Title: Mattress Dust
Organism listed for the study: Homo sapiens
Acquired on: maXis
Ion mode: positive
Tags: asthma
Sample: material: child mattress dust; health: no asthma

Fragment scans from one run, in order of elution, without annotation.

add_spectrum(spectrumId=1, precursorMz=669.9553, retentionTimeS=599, peak_mz=[133.0865, 144.0761, 166.0881, 177.1130, 221.1376, 283.2628, 311.2933, 421.2372], intensity=[37, 24, 24, 63, 19, 100, 45, 27])

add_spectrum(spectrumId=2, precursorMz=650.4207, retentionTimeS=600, peak_mz=[166.0906, 647.4697, 648.4736, 650.4197], intensity=[4, 100, 67, 77])

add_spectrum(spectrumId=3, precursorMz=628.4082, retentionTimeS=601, peak_mz=[133.0853, 144.0759, 166.0891, 177.1117, 210.1172, 221.1401, 241.1798, 283.2630, 284.2675, 311.2949, 377.2136, 457.3151, 626.4901, 628.4082], intensity=[6, 3, 3, 5, 2, 1, 2, 5, 1, 2, 3, 1, 1, 100])

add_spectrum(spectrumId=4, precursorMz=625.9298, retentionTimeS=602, peak_mz=[133.0879, 144.0777, 166.0898, 177.1116, 188.1059, 221.1383, 241.1799, 283.2646, 311.2955, 331.1758, 333.1860, 377.2183, 421.2437, 613.3482], intensity=[100, 55, 75, 84, 45, 25, 51, 87, 61, 24, 55, 35, 31, 29])

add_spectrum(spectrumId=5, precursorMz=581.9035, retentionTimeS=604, peak_mz=[133.0851, 144.0770, 166.0906, 177.1118, 188.0992, 221.1382, 283.2640, 333.1850, 377.2152, 421.2357, 485.3403, 569.3149], intensity=[78, 100, 50, 94, 31, 43, 45, 44, 46, 35, 25, 36])

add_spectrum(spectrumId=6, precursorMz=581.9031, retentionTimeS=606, peak_mz=[133.0855, 144.0746, 177.1112, 188.1045, 221.1391, 283.2600, 333.1859, 377.2133, 421.2421], intensity=[63, 46, 100, 37, 37, 33, 62, 43, 36])

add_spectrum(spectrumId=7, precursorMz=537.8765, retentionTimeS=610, peak_mz=[133.0864, 144.0769, 166.0895, 177.1113, 188.1014, 333.1907, 377.2184, 421.2424, 441.2162, 479.3435, 497.2771, 498.2825, 535.2676, 536.2729], intensity=[29, 17, 11, 16, 14, 11, 13, 13, 34, 18, 100, 25, 70, 36])

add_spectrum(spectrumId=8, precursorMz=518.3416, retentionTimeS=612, peak_mz=[481.2712, 515.3915, 516.3937, 518.3419], intensity=[6, 100, 84, 90])

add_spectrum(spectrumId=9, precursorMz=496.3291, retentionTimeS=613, peak_mz=[133.0848, 144.0766, 188.1020, 481.2631, 496.3282], intensity=[3, 5, 4, 3, 100])

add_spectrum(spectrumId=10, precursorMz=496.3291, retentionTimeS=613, peak_mz=[177.1136, 333.1849, 375.1977, 377.2166, 481.2591, 496.3298], intensity=[4, 4, 4, 4, 4, 100])

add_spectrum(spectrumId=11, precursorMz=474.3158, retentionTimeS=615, peak_mz=[133.0862, 177.1143, 251.0463, 307.1091, 333.1827, 471.3652, 472.3674, 474.3169], intensity=[6, 6, 10, 7, 6, 66, 46, 100])

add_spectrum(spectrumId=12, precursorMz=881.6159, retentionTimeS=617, peak_mz=[177.1120, 881.6151], intensity=[1, 100])

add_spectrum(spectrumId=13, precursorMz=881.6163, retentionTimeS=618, peak_mz=[879.5984, 881.6177], intensity=[2, 100])

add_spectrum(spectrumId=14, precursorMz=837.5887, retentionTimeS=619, peak_mz=[133.0851, 837.5894], intensity=[2, 100])

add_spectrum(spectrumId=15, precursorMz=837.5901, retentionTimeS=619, peak_mz=[177.1076, 184.0722, 837.5901], intensity=[1, 1, 100])

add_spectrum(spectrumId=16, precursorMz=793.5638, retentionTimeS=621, peak_mz=[793.5638], intensity=[100])

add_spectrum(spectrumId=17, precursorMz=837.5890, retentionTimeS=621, peak_mz=[311.2986, 837.5900], intensity=[4, 100])

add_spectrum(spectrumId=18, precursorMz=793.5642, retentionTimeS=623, peak_mz=[133.0855, 184.0720, 791.5267, 793.5636], intensity=[1, 1, 1, 100])

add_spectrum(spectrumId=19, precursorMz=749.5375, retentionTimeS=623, peak_mz=[749.5366], intensity=[100])

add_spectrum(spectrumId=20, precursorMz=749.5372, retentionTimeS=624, peak_mz=[749.2936, 749.5378], intensity=[1, 100])

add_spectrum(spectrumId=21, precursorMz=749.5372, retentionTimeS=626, peak_mz=[184.0698, 747.5146, 749.5370], intensity=[3, 3, 100])

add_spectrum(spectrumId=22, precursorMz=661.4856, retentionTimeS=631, peak_mz=[659.4308, 661.4854], intensity=[2, 100])

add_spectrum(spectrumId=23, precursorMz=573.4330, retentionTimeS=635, peak_mz=[573.4331], intensity=[100])

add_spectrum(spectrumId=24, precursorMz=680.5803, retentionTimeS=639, peak_mz=[283.2624, 284.2677, 307.2649, 309.2742, 311.2940, 323.2577, 324.2597, 325.2716, 680.5789], intensity=[100, 19, 8, 4, 12, 50, 11, 5, 37])

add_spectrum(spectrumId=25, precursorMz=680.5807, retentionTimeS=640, peak_mz=[283.2627, 284.2647, 295.2301, 307.2640, 309.2759, 311.2912, 323.2571, 324.2596, 325.2720, 680.5790], intensity=[100, 15, 8, 9, 10, 10, 54, 14, 8, 40])

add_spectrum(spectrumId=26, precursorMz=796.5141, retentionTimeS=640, peak_mz=[133.0862, 144.0770, 166.0897, 177.1112, 188.1030, 289.1628, 377.2135, 794.5378, 796.5156], intensity=[5, 6, 10, 6, 7, 3, 3, 4, 100])

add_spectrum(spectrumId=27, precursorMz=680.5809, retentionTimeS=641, peak_mz=[283.2633, 284.2653, 295.2254, 307.2616, 309.2746, 311.2925, 323.2577, 324.2588, 325.2726, 680.5785], intensity=[100, 18, 7, 8, 5, 18, 57, 18, 7, 40])

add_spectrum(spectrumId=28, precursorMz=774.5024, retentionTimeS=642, peak_mz=[133.0857, 144.0757, 166.0900, 177.1116, 188.1011, 254.1403, 333.1871, 377.2147, 421.2405, 772.0301, 774.5012], intensity=[4, 6, 7, 3, 3, 2, 4, 4, 2, 4, 100])

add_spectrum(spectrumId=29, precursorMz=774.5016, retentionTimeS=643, peak_mz=[133.0850, 144.0781, 166.0902, 177.1104, 184.0746, 188.1005, 289.1635, 377.2119, 771.5106, 772.5170, 774.5038], intensity=[4, 5, 5, 9, 5, 5, 4, 4, 5, 5, 100])

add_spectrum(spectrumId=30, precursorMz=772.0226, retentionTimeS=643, peak_mz=[133.0849, 144.0771, 166.0898, 177.1142, 188.1020, 210.1142, 221.1405, 254.1414, 333.1854, 377.2087], intensity=[100, 61, 87, 59, 68, 42, 48, 43, 52, 67])

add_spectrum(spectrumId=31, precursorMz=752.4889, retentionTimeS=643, peak_mz=[133.0862, 144.0770, 166.0891, 177.1119, 184.0738, 188.1047, 210.1158, 232.1262, 254.1406, 333.1868, 377.2143, 419.2256, 749.5067, 752.4882], intensity=[4, 5, 4, 6, 2, 3, 4, 2, 2, 2, 3, 2, 3, 100])

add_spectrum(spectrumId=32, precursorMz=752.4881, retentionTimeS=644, peak_mz=[133.0865, 144.0772, 166.0898, 177.1120, 184.0729, 188.1042, 221.1369, 254.1401, 283.2594, 333.1898, 377.2166, 421.2401, 750.0105, 752.4879], intensity=[5, 2, 5, 6, 2, 2, 2, 2, 2, 3, 2, 3, 2, 100])

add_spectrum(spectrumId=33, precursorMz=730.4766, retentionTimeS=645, peak_mz=[133.0862, 144.0769, 166.0872, 177.1122, 188.1012, 199.0936, 221.1393, 232.1281, 333.1950, 377.2129, 727.9834, 728.5059, 730.4750], intensity=[6, 7, 4, 3, 2, 2, 2, 2, 2, 2, 2, 3, 100])

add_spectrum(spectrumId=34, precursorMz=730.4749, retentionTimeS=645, peak_mz=[133.0861, 144.0772, 166.0879, 177.1109, 184.0709, 188.1010, 210.1143, 221.1365, 232.1311, 333.1859, 377.2140, 421.2377, 728.4995, 730.4752], intensity=[5, 6, 4, 5, 2, 3, 3, 2, 2, 2, 3, 2, 3, 100])

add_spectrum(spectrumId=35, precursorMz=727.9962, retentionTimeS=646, peak_mz=[133.0865, 144.0766, 166.0896, 177.1115, 188.1034, 199.0930, 210.1160, 215.1248, 221.1396, 232.1275, 265.1635, 333.1849, 377.2135, 421.2388], intensity=[100, 66, 80, 78, 50, 26, 28, 24, 41, 22, 23, 38, 60, 33])

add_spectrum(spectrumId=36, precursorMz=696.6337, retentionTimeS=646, peak_mz=[263.2346, 283.2620, 284.2630, 297.2770, 307.2617, 309.2753, 311.2937, 312.2967, 313.3054, 325.2694, 694.6268, 696.6296], intensity=[5, 34, 8, 17, 20, 11, 100, 23, 5, 5, 6, 25])

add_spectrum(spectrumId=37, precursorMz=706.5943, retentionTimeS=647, peak_mz=[133.0856, 144.0770, 166.0905, 177.1107, 184.0725, 188.1004, 210.1167, 307.2615, 309.2782, 310.2793, 311.2933, 323.2560, 377.2149, 706.5974], intensity=[20, 36, 29, 50, 12, 24, 14, 10, 100, 24, 44, 64, 14, 49])

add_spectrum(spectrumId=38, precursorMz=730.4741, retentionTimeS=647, peak_mz=[133.0863, 177.1101, 730.4724], intensity=[5, 3, 100])

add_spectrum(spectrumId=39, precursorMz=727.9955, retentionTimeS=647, peak_mz=[117.0892, 133.0842, 144.0746, 166.0895, 177.1113, 188.1000], intensity=[44, 86, 74, 100, 80, 50])

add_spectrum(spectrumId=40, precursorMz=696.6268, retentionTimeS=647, peak_mz=[133.0852, 283.2621, 284.2638, 297.2775, 298.2785, 307.2597, 308.2617, 309.2795, 311.2931, 312.2964, 325.2714, 694.4490, 696.6333], intensity=[4, 33, 5, 12, 5, 12, 5, 5, 100, 19, 4, 5, 20])

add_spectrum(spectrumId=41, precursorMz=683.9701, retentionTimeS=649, peak_mz=[133.0851, 144.0759, 166.0903, 177.1119, 188.1011, 221.1366, 283.2614, 284.2680, 311.2913, 323.2522, 325.2758, 333.1871, 421.2394, 680.4396], intensity=[39, 41, 35, 45, 42, 31, 100, 35, 27, 17, 18, 23, 19, 17])

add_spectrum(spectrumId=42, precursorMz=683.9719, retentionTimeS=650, peak_mz=[133.0850, 144.0762, 166.0898, 177.1122, 188.1010, 283.2625, 284.2683, 311.2917, 312.2946, 323.2590, 325.2741, 333.1869, 377.2133, 421.2426], intensity=[81, 52, 57, 56, 25, 100, 33, 42, 29, 25, 40, 21, 34, 34])

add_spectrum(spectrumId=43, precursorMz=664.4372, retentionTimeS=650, peak_mz=[133.0866, 144.0769, 166.0895, 177.1126, 188.1030, 210.1160, 221.1378, 283.2647, 333.1846, 377.2146, 421.2391, 661.4703, 662.4757, 664.4359], intensity=[3, 3, 3, 2, 2, 1, 1, 1, 2, 2, 2, 1, 1, 100])

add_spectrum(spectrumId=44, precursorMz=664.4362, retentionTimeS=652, peak_mz=[133.0860, 144.0758, 166.0885, 177.1124, 188.1031, 221.1388, 333.1858, 377.2159, 419.2299, 421.2406, 657.3664, 661.4760, 662.4792, 664.4351], intensity=[4, 3, 2, 2, 1, 1, 2, 2, 1, 1, 1, 2, 1, 100])

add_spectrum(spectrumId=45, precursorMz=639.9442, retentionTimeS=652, peak_mz=[133.0856, 144.0751, 166.0889, 177.1132, 188.1017, 210.1143, 221.1370, 232.1335, 281.2485, 287.1411, 309.2757, 333.1894, 377.2136, 421.2405], intensity=[78, 100, 70, 81, 51, 22, 34, 24, 28, 23, 41, 45, 54, 28])

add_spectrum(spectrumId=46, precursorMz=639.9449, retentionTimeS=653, peak_mz=[133.0857, 144.0751, 166.0897, 177.1125, 188.1034, 210.1147, 221.1373, 232.1275, 255.2332, 309.2787, 333.1882, 377.2132, 421.2389, 613.3380], intensity=[100, 72, 35, 44, 16, 20, 27, 15, 22, 20, 18, 42, 23, 19])

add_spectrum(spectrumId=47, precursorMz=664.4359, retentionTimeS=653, peak_mz=[133.0854, 144.0757, 166.0896, 177.1123, 311.2951, 333.1915, 375.1927, 377.2136, 664.4356], intensity=[4, 5, 3, 3, 5, 3, 2, 4, 100])

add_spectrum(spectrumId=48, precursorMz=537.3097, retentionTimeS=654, peak_mz=[282.2770, 283.2793, 299.3022, 537.3088], intensity=[20, 7, 8, 100])

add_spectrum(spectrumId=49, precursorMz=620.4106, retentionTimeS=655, peak_mz=[133.0860, 144.0758, 166.0912, 177.1127, 188.1045, 221.1388, 377.2154, 421.2394, 427.2997, 499.3571, 557.4028, 613.3359, 617.4536, 620.4108], intensity=[4, 4, 2, 3, 2, 1, 2, 1, 1, 1, 1, 1, 1, 100])

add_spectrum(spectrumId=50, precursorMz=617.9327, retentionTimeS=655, peak_mz=[133.0863, 144.0755, 166.0909, 177.1114, 188.1030, 221.1379, 289.1600, 333.1878, 334.1928, 377.2128, 421.2409, 569.3114, 613.3337, 615.4451], intensity=[100, 64, 68, 68, 32, 25, 15, 20, 19, 40, 26, 17, 17, 36])

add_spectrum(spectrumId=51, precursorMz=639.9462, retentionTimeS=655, peak_mz=[133.0856, 144.0760, 166.0882, 177.1103, 188.1026, 253.2172, 254.2191, 255.2294, 281.2469, 307.2623, 309.2789, 310.2831, 333.1891, 377.2187], intensity=[71, 47, 34, 65, 54, 100, 36, 74, 60, 39, 67, 55, 31, 32])

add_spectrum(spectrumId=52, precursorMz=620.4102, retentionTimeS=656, peak_mz=[133.0856, 144.0755, 166.0885, 177.1120, 188.1021, 221.1394, 377.2137, 419.2206, 421.2368, 455.3373, 569.3187, 617.4517, 618.4591, 620.4113], intensity=[3, 4, 2, 3, 2, 1, 2, 1, 1, 1, 1, 1, 1, 100])

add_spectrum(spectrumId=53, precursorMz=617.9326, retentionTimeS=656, peak_mz=[133.0863, 144.0774, 166.0902, 177.1113, 188.1027, 221.1385, 232.1304, 289.1604, 333.1914, 377.2127, 419.2278, 421.2424, 613.3445, 615.4468], intensity=[93, 100, 26, 85, 35, 34, 32, 28, 38, 56, 27, 39, 53, 36])

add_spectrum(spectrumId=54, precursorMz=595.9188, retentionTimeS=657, peak_mz=[133.0862, 144.0759, 166.0898, 177.1123, 188.1038, 221.1392, 255.2320, 269.2459, 283.2656, 289.1613, 333.1861, 377.2097, 421.2415, 525.2947], intensity=[100, 80, 66, 78, 38, 64, 66, 79, 51, 31, 38, 58, 60, 31])

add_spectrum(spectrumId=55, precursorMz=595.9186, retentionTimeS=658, peak_mz=[133.0855, 144.0753, 166.0885, 177.1111, 188.1030, 221.1375, 241.2153, 255.2311, 269.2482, 283.2608, 333.1854, 377.2163, 419.2241, 421.2382], intensity=[100, 77, 40, 85, 32, 40, 21, 92, 57, 25, 38, 40, 20, 52])

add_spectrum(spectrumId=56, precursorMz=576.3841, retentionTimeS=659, peak_mz=[133.0858, 144.0751, 166.0894, 177.1131, 188.1033, 333.1898, 377.2135, 421.2401, 463.2495, 465.2662, 469.3464, 471.3359, 569.3145, 576.3832], intensity=[3, 2, 1, 4, 1, 3, 2, 2, 1, 1, 1, 1, 2, 100])

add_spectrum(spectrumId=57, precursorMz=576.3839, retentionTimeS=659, peak_mz=[133.0880, 144.0759, 166.0880, 177.1107, 178.1170, 188.1026, 377.2137, 419.2209, 420.2245, 421.2397, 465.2571, 525.2910, 569.3083, 576.3836], intensity=[3, 4, 2, 3, 1, 1, 3, 1, 1, 1, 1, 1, 1, 100])

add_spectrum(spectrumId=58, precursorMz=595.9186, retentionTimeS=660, peak_mz=[133.0876, 144.0745, 241.2140, 255.2313, 256.2341, 269.2467, 283.2646, 377.2114], intensity=[48, 32, 34, 94, 39, 100, 32, 39])

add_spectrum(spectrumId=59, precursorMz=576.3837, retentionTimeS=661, peak_mz=[133.0857, 144.0762, 166.0883, 177.1110, 221.1388, 333.1849, 377.2138, 421.2490, 569.3096, 570.3055, 576.3831], intensity=[4, 3, 3, 3, 2, 2, 2, 2, 2, 2, 100])

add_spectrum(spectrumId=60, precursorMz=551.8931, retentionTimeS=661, peak_mz=[133.0858, 144.0768, 166.0891, 177.1129, 199.1736, 221.1351, 333.1862, 377.2148, 399.2711, 419.2254, 420.2251, 421.2449, 471.3335, 525.2814], intensity=[100, 63, 49, 79, 18, 30, 45, 51, 18, 16, 19, 18, 18, 24])

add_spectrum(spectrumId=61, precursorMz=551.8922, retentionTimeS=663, peak_mz=[133.0849, 144.0758, 166.0906, 177.1114, 188.1039, 221.1370, 333.1879, 377.2139, 419.2273, 421.2398, 463.2510], intensity=[77, 57, 23, 100, 25, 28, 20, 29, 21, 25, 16])

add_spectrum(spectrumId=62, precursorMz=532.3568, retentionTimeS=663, peak_mz=[115.9641, 133.0849, 144.0761, 166.0869, 177.1117, 221.1398, 333.1878, 377.2152, 471.3300, 481.2570, 525.2870, 526.2831, 530.4055, 532.3565], intensity=[2, 3, 2, 3, 3, 2, 2, 3, 2, 2, 4, 2, 2, 100])

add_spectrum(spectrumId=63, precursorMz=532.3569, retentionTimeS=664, peak_mz=[115.9639, 133.0867, 144.0751, 166.0878, 177.1109, 188.1002, 221.1367, 333.1904, 377.2130, 395.2167, 421.2446, 481.2653, 525.2847, 532.3572], intensity=[2, 4, 3, 2, 4, 1, 2, 2, 3, 2, 2, 1, 3, 100])

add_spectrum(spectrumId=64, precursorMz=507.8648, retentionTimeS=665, peak_mz=[133.0859, 144.0764, 166.0887, 177.1116, 188.1018, 333.1862, 377.2130, 421.2391, 437.2360, 481.2599], intensity=[61, 100, 35, 68, 26, 48, 31, 23, 27, 37])

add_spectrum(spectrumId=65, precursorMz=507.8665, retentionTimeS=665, peak_mz=[133.0864, 144.0768, 166.0874, 177.1125, 199.0973, 221.1388, 333.1892, 377.2125, 421.2389, 457.3078, 471.3364, 481.2631, 485.3513], intensity=[100, 79, 31, 58, 19, 15, 23, 25, 31, 16, 17, 26, 16])

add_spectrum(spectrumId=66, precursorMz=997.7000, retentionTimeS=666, peak_mz=[134.0903, 997.6970], intensity=[5, 100])

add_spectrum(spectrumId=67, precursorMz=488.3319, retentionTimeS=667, peak_mz=[133.0865, 177.1121, 481.2593, 485.3712, 488.3302], intensity=[5, 9, 5, 4, 100])

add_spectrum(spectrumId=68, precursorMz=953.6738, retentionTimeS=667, peak_mz=[953.6736], intensity=[100])

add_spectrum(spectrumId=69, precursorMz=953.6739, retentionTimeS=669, peak_mz=[395.2174, 951.4800, 953.6729], intensity=[6, 5, 100])

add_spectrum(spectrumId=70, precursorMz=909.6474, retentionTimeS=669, peak_mz=[909.6480], intensity=[100])

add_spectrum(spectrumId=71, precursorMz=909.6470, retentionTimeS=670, peak_mz=[906.7042, 909.6498], intensity=[2, 100])

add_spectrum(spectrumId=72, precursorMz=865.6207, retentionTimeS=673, peak_mz=[865.6192], intensity=[100])

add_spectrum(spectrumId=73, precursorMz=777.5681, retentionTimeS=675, peak_mz=[133.0849, 184.0731, 775.5307, 777.5688], intensity=[1, 1, 1, 100])

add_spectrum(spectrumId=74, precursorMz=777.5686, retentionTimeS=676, peak_mz=[133.0863, 777.5682], intensity=[1, 100])

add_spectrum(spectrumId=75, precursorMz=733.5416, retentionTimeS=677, peak_mz=[133.0893, 184.0708, 731.5226, 733.5422], intensity=[1, 1, 1, 100])

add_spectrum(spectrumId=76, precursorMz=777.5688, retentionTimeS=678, peak_mz=[775.5786, 777.5685], intensity=[2, 100])

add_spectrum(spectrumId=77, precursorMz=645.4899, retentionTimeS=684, peak_mz=[643.4678, 645.4893], intensity=[4, 100])

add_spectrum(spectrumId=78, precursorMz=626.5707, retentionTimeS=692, peak_mz=[255.2313, 256.2345, 269.2473, 270.2511, 283.2624, 284.2650, 285.2737, 297.2778, 298.2829, 311.2939, 623.5236, 624.5237, 626.5704], intensity=[53, 7, 84, 13, 100, 23, 4, 18, 6, 5, 4, 10, 50])

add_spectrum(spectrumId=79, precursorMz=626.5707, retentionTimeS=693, peak_mz=[255.2319, 256.2359, 269.2470, 270.2505, 283.2630, 284.2664, 297.2780, 298.2808, 626.5692], intensity=[44, 8, 67, 14, 100, 17, 20, 5, 32])

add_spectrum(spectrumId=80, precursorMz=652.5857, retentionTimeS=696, peak_mz=[255.2312, 256.2343, 269.2469, 270.2493, 281.2468, 282.2523, 283.2619, 284.2658, 295.2614, 296.2664, 297.2787, 309.2781, 310.2827, 652.5862], intensity=[41, 17, 87, 23, 56, 16, 100, 16, 50, 11, 22, 94, 24, 68])

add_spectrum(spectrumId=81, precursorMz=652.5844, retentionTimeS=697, peak_mz=[255.2299, 269.2473, 270.2492, 281.2469, 282.2502, 283.2618, 284.2645, 295.2622, 296.2669, 297.2759, 309.2773, 310.2811, 311.2911, 652.5848], intensity=[42, 73, 20, 46, 13, 100, 17, 55, 16, 13, 93, 25, 12, 53])

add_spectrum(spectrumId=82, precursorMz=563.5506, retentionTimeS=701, peak_mz=[281.2929, 282.2839, 283.2613, 563.5499], intensity=[8, 6, 7, 100])

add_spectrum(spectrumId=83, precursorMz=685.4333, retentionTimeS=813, peak_mz=[685.4336], intensity=[100])

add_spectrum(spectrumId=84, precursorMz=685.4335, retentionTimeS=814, peak_mz=[683.9792, 685.4333], intensity=[4, 100])
